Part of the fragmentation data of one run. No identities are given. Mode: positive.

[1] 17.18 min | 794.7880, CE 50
strong (>30%): 84.0806 87.0134 110.0710 223.8276

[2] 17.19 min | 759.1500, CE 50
strong (>30%): 756.9581 759.1558

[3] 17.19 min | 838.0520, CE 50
strong (>30%): 110.0711 130.0430 231.8948 457.2135 759.6980

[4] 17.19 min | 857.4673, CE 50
strong (>30%): 661.9257 726.4414 853.9513

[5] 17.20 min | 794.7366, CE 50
strong (>30%): 84.0807 108.9424 110.0714 111.8583 234.2081 605.5530

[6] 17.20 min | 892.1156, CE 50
strong (>30%): 627.8700 637.3199 654.3528 749.4437 767.4465 889.5768

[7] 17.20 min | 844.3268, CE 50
strong (>30%): 467.1850 558.3226 654.3564 767.4410

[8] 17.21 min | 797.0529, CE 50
strong (>30%): 467.1870 524.2486 538.2246 607.3560 654.3619 655.3620 767.4436 768.4413
medium (5-30%): 441.1918 476.2651 497.2157 527.7953 553.3109 554.2902 621.3475 627.3165 637.3302 693.3823 726.3835 749.4417 772.4352 791.4106

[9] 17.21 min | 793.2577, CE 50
strong (>30%): 109.2716 115.4301 123.7556 166.6047 174.2360 174.2777 333.7631 373.5002 409.6702 505.0944

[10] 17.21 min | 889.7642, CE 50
strong (>30%): 475.0577 654.3555

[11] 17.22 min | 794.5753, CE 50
strong (>30%): 84.0808 110.0714 125.8592 226.9211 623.8427 660.0669

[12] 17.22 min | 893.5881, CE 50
strong (>30%): 553.3185 654.3570 754.4042 767.4433
medium (5-30%): 750.4316 775.4364

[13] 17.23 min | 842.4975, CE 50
strong (>30%): 499.3663 536.2759 654.3612 655.3561 767.4441 780.4401

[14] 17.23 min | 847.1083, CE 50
strong (>30%): 734.7883

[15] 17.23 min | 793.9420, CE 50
strong (>30%): 94.3878 110.0709 141.6022 162.8979 372.7112

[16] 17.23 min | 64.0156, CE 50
strong (>30%): 56.0412

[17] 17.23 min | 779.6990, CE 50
strong (>30%): 544.1441 741.8082 773.9213

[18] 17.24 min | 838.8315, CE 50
strong (>30%): 459.8422

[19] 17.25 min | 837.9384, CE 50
strong (>30%): 110.0712
medium (5-30%): 89.4232 120.0812 162.8225

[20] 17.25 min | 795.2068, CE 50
strong (>30%): 84.0805 110.0712 386.9708 485.2307

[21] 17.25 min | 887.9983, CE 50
strong (>30%): 110.0713 120.0801
medium (5-30%): 129.1029 190.1429

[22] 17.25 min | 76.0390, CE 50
strong (>30%): 44.5975 67.8310 76.0394

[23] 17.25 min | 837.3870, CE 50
strong (>30%): 110.0714 129.1022
medium (5-30%): 91.4699 255.9003

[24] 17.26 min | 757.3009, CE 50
strong (>30%): 538.2291 540.2552 553.3096 654.3583 655.3533 656.3742 660.3710
medium (5-30%): 467.1865 554.2918 607.3543 700.1494

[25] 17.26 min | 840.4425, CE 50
strong (>30%): 425.9614 445.2129 484.2820 654.3619 767.4379 772.4238 820.4642 838.9421

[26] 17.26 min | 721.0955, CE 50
strong (>30%): 455.1529 531.1128 531.4512 532.2145 637.3225

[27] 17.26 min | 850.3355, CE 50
strong (>30%): 412.3276 499.4597 646.3140 691.7070

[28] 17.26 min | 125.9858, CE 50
strong (>30%): 74.0891 84.9594 108.0444

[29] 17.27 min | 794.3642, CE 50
strong (>30%): 84.0808 101.0909 110.0714 129.1025 275.8453 329.9605 332.8659 456.4745

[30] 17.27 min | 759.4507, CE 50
strong (>30%): 654.3522 739.8149 756.3042

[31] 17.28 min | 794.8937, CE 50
strong (>30%): 110.0719 141.9368 276.3472 576.7542

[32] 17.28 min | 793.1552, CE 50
strong (>30%): 87.7557 94.8554 228.4326 292.3202 551.3162

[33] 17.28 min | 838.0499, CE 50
strong (>30%): 110.0713 184.1468 524.2162 727.3399

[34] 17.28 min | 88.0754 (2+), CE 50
strong (>30%): 70.0651 88.0755
medium (5-30%): 43.0178 66.8587 85.5664 112.2055

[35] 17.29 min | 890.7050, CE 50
strong (>30%): 553.3078 654.3571 655.3624 749.4409 767.4361 768.4435 820.4847 866.5121
medium (5-30%): 441.1917 467.1879 497.2118 524.2452 538.2253 546.2603 621.3484 637.3281 656.3665 772.4253 773.4297 813.4255 864.4830 867.5180

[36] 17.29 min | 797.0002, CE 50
strong (>30%): 400.1620 553.3090 654.3541 767.4368
medium (5-30%): 466.2727 467.1868 497.2080 524.2473 538.2283 554.2874 600.2917 607.3528 610.3314 636.8446 637.3322 655.3577 656.3758 693.3865 726.3865 749.4489 768.4332 772.9255

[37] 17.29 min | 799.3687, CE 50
strong (>30%): 416.7768 654.3591 750.4525 767.4388

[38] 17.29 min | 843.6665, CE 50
strong (>30%): 497.2231 593.3325 654.3615 655.3544 754.5898 767.4355 774.4003 820.4991 837.3118 841.8071

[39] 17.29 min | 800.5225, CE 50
strong (>30%): 563.2856 800.5305

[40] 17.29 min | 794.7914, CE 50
strong (>30%): 86.0962 110.0704 236.0965 689.4250

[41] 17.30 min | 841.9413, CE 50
strong (>30%): 524.2470 553.3124 654.3545 655.3596 749.4394 767.4426 768.4343 772.4244 820.4797
medium (5-30%): 400.1617 445.2052 466.2776 467.1876 476.2608 538.2236 593.3312 637.3265 671.3736 694.3810 750.4502 775.4326 792.4220

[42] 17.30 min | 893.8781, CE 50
strong (>30%): 530.3017 553.3148 654.3554 655.3595 767.4470 773.4304

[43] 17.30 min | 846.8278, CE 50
strong (>30%): 834.3154

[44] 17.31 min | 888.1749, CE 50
strong (>30%): 408.9402 410.8522 447.2740 451.2075 471.0337 526.8641 551.8793 559.3679 591.5477 631.4935 686.0297 697.4135 821.7228 828.6821

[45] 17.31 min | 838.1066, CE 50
strong (>30%): 104.8783 110.0715 166.0593 615.0271 711.1938 792.9404

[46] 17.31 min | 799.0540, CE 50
strong (>30%): 497.2150 654.3592 767.4487

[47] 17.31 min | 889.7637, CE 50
strong (>30%): 449.5097 553.3006 654.3645 767.4391 768.4490 867.9063

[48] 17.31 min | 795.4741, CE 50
strong (>30%): 84.0807 110.0713 120.0808 131.9231 202.8060 710.7765

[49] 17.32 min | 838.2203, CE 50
strong (>30%): 491.6440

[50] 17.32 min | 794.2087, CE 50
strong (>30%): 110.0712 121.8358 169.7050 190.4692 228.4320 269.3216

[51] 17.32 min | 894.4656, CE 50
strong (>30%): 612.8493 654.3682

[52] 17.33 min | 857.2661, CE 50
strong (>30%): 409.9095 417.8147 424.1085 427.4055 487.4334 519.5956 539.6903 626.4861 674.1718 685.0624 686.0298 789.9882 797.6536

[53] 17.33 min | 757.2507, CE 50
strong (>30%): 553.3095 607.3558 636.8440 654.3600 655.3594 656.3796 693.3840 748.3996

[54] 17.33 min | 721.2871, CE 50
strong (>30%): 721.2938 1234.6316

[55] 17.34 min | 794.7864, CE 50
strong (>30%): 1444.7435 1591.7178 5399.0273

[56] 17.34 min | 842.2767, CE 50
strong (>30%): 400.1603 464.2205 466.2823 484.2549 654.3608 767.4466 772.4246 838.8283 840.4178

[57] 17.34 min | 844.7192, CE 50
strong (>30%): 654.3567 655.3661 844.7289

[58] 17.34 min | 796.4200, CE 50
strong (>30%): 602.8054 654.3637 767.4410

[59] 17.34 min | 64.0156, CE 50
strong (>30%): 40.0913 40.1286 41.4840 42.9877 43.5188 44.0106 44.0130 45.4675 47.2011 48.1549 50.7812 52.2930 53.1688 53.6068 55.5818 56.4831 57.9435 58.9346 59.9691 60.9293 61.1136 61.2792

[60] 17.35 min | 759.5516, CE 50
strong (>30%): 467.0519 667.0807

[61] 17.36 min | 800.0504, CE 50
strong (>30%): 565.5325 654.3391

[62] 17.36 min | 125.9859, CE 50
strong (>30%): 41.8770 50.3558 63.3532 78.7482 108.0442

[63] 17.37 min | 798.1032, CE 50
strong (>30%): 767.4376

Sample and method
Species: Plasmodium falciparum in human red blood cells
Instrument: Thermo Orbitrap Exploris 240
Dose: 41 µM
Material: red blood cells
Strain: PfD7-GFP
Time: 8 h
Health: infected
Sample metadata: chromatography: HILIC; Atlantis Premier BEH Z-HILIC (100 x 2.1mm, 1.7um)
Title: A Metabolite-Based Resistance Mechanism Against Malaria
